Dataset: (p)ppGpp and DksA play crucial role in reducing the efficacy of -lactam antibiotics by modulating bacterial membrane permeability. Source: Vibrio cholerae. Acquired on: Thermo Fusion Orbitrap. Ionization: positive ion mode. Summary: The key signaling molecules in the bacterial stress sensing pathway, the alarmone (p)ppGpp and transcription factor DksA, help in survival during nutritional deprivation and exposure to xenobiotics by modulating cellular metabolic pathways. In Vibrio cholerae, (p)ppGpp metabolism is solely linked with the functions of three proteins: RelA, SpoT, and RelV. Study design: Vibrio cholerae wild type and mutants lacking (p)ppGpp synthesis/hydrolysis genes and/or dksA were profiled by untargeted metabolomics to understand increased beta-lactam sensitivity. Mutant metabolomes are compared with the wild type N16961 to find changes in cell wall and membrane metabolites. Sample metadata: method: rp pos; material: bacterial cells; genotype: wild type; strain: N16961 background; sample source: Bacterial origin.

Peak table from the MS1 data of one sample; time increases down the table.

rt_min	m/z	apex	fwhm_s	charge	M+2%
11.47	675.994	1.1e4	11	-	-
11.50	515.865	2.4e4	7	-	-
11.50	120.980	2.4e4	39	-	-
11.50	537.878	2.3e4	7	-	-
11.50	368.425	2.2e4	21	-	-
11.50	737.177	2.1e4	23	-	-
11.50	358.308	2.0e4	9	-	-
11.50	676.455	1.8e4	7	-	-
11.50	615.496	1.7e4	21	-	-
11.50	513.387	1.7e4	7	-	-
11.50	410.050	1.6e4	60	-	-
11.50	720.849	1.5e4	14	-	-
11.50	535.400	1.4e4	7	-	-
11.50	933.122	1.3e4	9	-	-
11.50	763.450	1.2e4	25	-	-
11.53	344.262	3.4e4	18	-	-
11.53	353.230	2.4e4	11	-	-
11.53	493.852	2.3e4	7	-	-
11.53	693.558	1.3e4	19	-	-
11.53	723.818	1.0e4	11	-	-
11.53	448.350	1.0e4	9	-	-
11.56	704.486	4.4e4	30	1	-
11.56	608.392	4.3e4	7	-	-
11.56	662.476	4.2e4	23	1	-
11.56	332.253	2.7e4	14	-	-
11.56	749.867	2.5e4	59	3	-
11.56	722.167	1.8e4	78	-	-
11.56	175.985	1.8e4	196	-	-
11.56	491.374	1.7e4	7	-	-
11.56	766.193	1.4e4	23	-	-
11.56	753.170	1.3e4	19	-	-
11.59	480.550	2.2e4	30	-	-
11.59	669.515	1.8e4	19	-	-
11.59	589.480	1.7e4	30	-	-
11.59	519.440	1.6e4	32	-	-
11.59	730.502	1.5e4	21	-	-
11.59	469.329	1.5e4	16	-	-
11.59	709.504	1.5e4	16	-	-
11.59	617.512	1.2e4	58	-	-
11.59	88.084	1.1e4	64	-	-
